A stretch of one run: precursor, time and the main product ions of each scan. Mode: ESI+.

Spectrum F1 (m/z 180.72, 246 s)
162.74 100
166.38 47
104.67 42
122.85 39
148.53 39
120.78 27
149.30 19
180.89 15
135.91 11
162.01 6

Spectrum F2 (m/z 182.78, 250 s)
154.65 100
182.68 20
126.63 13
164.79 6

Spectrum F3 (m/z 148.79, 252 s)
116.58 100
134.43 44
148.75 27
120.66 18
133.36 6
101.35 6

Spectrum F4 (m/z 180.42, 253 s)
162.69 100
132.70 21
151.16 17
104.43 17
122.73 15
165.42 15
147.47 11
106.67 10
149.32 9
105.07 6

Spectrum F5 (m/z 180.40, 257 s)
162.56 100
147.87 13
149.49 12
122.91 10
161.30 9
150.37 9
148.71 8
138.57 8
73.73 7
163.40 7

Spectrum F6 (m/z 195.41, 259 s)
162.62 100
180.35 75
163.62 44
150.70 22
181.58 20
148.86 15
176.73 11
166.82 9
132.57 4

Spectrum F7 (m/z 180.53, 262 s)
162.69 100
148.49 41
151.85 30
165.23 25
149.23 23
180.74 20
166.45 19
122.69 17
104.78 16
82.70 11

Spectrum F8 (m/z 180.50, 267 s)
162.76 100
122.68 51
180.76 24
147.86 24
165.28 17
104.80 16
152.70 12
136.78 12
166.58 8
149.64 7

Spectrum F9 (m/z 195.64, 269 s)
163.54 100
181.47 63
180.60 37
195.86 24
162.60 19
176.16 6
150.71 5
176.88 5
178.63 5
177.76 5

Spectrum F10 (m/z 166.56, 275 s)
148.65 100
152.58 65
133.89 63
104.88 63
122.49 28
134.63 17
97.74 16
120.70 16
80.61 15
166.91 12

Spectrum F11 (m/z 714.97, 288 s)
646.27 100
577.86 62
691.94 40
485.65 28
518.45 25
532.22 24
476.67 21
392.43 15
668.79 13
651.36 8

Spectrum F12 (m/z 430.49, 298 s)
362.37 100
226.67 22
294.46 22
225.55 13
358.88 9
323.84 8
413.78 4
262.89 4

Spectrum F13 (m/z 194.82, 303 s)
194.90 100
179.50 11
162.63 9
176.34 4
161.46 4
180.38 3
134.75 3
166.61 2
178.86 2
136.86 1

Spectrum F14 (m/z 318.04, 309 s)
286.00 100
263.46 73
309.12 44
310.21 19
300.49 17
264.38 16
244.80 15
250.58 13
283.02 12
254.59 11

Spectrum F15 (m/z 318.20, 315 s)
263.44 100
285.95 86
286.55 27
244.79 19
309.14 14
128.78 14
300.41 14
254.83 13
280.45 13
309.84 12

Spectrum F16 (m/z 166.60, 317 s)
166.97 100
134.54 53
152.58 48
133.63 43
104.66 40
148.77 25
165.04 20
124.87 17
138.84 15
132.75 14

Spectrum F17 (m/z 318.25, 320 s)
263.48 100
286.06 61
318.04 23
300.60 18
250.38 16
309.05 15
310.49 10
254.61 9
312.91 8
271.75 7

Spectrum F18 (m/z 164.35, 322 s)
132.68 100
149.56 75
150.41 56
120.55 47
131.45 31
133.61 27
117.57 20
88.42 18
136.88 13
89.61 12

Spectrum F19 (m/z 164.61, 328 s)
132.66 100
150.43 89
149.49 22
131.63 20
120.92 8
164.43 7
148.62 6
101.38 5
133.48 5

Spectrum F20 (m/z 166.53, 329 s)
134.52 100
152.46 75
158.65 56
121.08 54
119.79 44
132.49 43
104.73 34
133.52 30
138.77 29
148.59 29

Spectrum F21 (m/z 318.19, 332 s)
285.93 100
309.08 73
263.55 71
286.60 32
283.67 22
244.44 18
261.35 18
303.41 12
301.80 12
203.03 11

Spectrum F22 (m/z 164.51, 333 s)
132.61 100
149.58 90
133.58 50
164.85 48
131.71 46
150.49 44
145.84 23
104.69 20
146.72 20
120.84 14

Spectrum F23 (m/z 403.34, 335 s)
349.08 100
307.24 95
388.40 93
315.93 90
347.65 86
253.75 71
332.43 67
345.20 56
325.86 50
243.05 48

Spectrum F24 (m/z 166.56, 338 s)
166.82 100
134.61 60
152.60 57
148.52 47
104.73 42
122.53 35
151.99 33
124.44 16
150.55 16
97.83 13

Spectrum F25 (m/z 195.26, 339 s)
162.66 100
194.91 98
180.48 41
166.59 23
176.87 19
150.69 10
88.77 9
152.62 7
120.02 5
163.29 5

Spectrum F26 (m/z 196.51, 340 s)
163.54 100
181.43 49
178.70 14
174.53 13
180.64 10
164.40 7
119.82 7
182.37 5
168.70 4

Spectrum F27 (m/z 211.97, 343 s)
211.91 100
194.87 12
180.57 3
202.10 3
184.78 2
166.68 2
170.76 2
108.57 2
148.74 1
96.11 1

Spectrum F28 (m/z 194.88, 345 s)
162.52 100
194.86 70
161.55 39
180.32 20
176.29 20
179.63 12
130.29 12
166.88 12
178.52 7
106.73 7

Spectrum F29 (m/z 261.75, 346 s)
262.05 100
243.19 65
244.68 50
194.00 36
247.21 25
245.98 24
253.26 21
230.64 20
170.95 20
198.57 11

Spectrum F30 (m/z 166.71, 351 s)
148.68 100
152.55 80
134.62 46
166.81 45
119.76 43
123.08 17
136.63 16
104.67 14
110.78 13
138.80 11

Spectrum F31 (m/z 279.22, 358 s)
204.47 100
148.81 46
166.46 39
272.16 20
264.39 14
260.58 11

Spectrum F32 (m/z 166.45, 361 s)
152.50 100
148.59 68
134.52 37
151.54 21
119.29 20
138.73 19
119.91 13
92.73 10
56.52 7
104.62 6

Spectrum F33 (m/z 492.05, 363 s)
469.24 100
378.54 68
266.36 65
379.74 64
430.01 55
334.59 24
348.22 23
463.56 17

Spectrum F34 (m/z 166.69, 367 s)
148.56 100
152.15 89
134.71 74
104.77 66
119.69 66
134.03 56
166.76 56
80.63 37
105.78 23
136.62 16

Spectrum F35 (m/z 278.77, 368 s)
204.61 100
148.80 77
166.69 61
222.55 33
133.60 17
260.82 11
203.61 9
232.68 9
246.66 8
258.33 7

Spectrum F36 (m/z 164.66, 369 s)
132.65 100
150.36 97
131.29 35
165.02 22
117.49 16
164.36 14
133.70 13
107.41 12
131.89 10
104.85 8

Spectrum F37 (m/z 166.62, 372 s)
134.63 100
166.88 77
152.34 71
148.65 32
119.86 32
97.60 5
106.57 5
130.96 5

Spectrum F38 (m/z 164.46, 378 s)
149.88 100
132.66 75
131.70 47
150.64 40
119.40 18
104.68 16
133.48 14
106.74 10
101.40 8
120.84 6

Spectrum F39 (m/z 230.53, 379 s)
215.32 100
212.78 78
171.82 65
176.85 57
112.26 54
170.39 48
184.78 44
230.71 43
172.89 15
198.75 13

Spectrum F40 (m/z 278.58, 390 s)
204.31 100
148.82 28
278.45 23
166.47 23
260.89 18
251.26 14
250.65 14
205.32 11
216.52 9
120.75 9

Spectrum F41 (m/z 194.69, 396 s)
161.66 100
162.76 57
179.37 53
176.97 33
194.98 22
150.46 22
122.11 18
132.07 18
180.06 15
167.04 13

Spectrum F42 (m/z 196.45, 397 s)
163.59 100
181.52 28
178.82 9
180.89 9
82.57 6
164.61 4

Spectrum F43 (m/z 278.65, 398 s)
204.52 100
261.32 36
148.84 31
166.53 30
250.14 18
222.51 17
278.94 14
264.92 13
234.36 11
216.90 6

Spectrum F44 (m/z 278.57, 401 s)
204.32 100
148.82 72
166.47 63
264.47 37
219.41 20
278.62 20
226.44 18
151.47 15
222.50 11
122.60 10

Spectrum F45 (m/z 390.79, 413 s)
148.83 100
278.63 73
166.59 57
260.50 18

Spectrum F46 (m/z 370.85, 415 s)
354.73 100
258.54 23
298.04 21
370.81 15
342.47 13
264.54 13
355.62 11
310.12 7
284.10 6
254.78 6

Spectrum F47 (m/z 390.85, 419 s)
148.85 100
278.56 71
166.64 62
260.34 22

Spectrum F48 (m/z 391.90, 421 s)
278.62 100
148.86 91
260.32 48
166.67 39
279.65 10
112.54 8
259.45 7
149.84 7
258.73 5
277.90 5

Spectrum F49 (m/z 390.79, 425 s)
148.85 100
278.57 79
166.67 49
260.28 16

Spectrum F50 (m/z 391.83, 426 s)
148.87 100
278.66 87
166.62 31
260.41 25
259.53 8
279.62 5
149.88 5

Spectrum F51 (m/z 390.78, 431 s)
278.62 100
148.85 89
166.66 66
260.23 18
112.33 8

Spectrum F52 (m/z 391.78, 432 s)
148.88 100
278.65 85
166.63 47
260.42 37
112.43 7
259.44 4
279.59 4

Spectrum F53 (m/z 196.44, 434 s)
163.58 100
181.38 49
164.54 9
162.80 9
178.53 5

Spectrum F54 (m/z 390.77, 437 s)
148.87 100
278.58 84
166.63 54
260.31 18
112.48 5
277.13 4

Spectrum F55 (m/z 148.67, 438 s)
116.48 100
148.64 58
130.81 22
133.85 11
129.94 9
106.74 8
120.74 6
146.50 5
119.43 4

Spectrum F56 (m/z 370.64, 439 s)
354.74 100
342.64 24
364.13 24
371.02 22
258.49 17
284.61 14
323.53 11
359.79 9
366.93 9
338.65 8

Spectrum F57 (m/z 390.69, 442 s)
148.90 100
278.59 77
166.53 43
260.30 13
112.73 5

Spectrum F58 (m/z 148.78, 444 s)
116.53 100
148.86 26
134.48 21
129.56 9
130.85 7
103.85 5

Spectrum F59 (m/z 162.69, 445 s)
162.77 100
106.57 59
104.72 20
148.30 18
130.66 16
88.82 16
112.63 15
134.49 14
100.71 9
118.54 6

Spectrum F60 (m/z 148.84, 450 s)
116.48 100
148.72 77
134.51 50
130.62 8

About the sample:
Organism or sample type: Pseudomonas aeruginosa
Instrument: LCQ Advantage
This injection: treatment: untreated; strain: PA14
Dataset: Biofilm inhibitor taurolithocholic acid alters colony morphology, specialized metabolism, and virulence of Pseudomonas aeruginosa
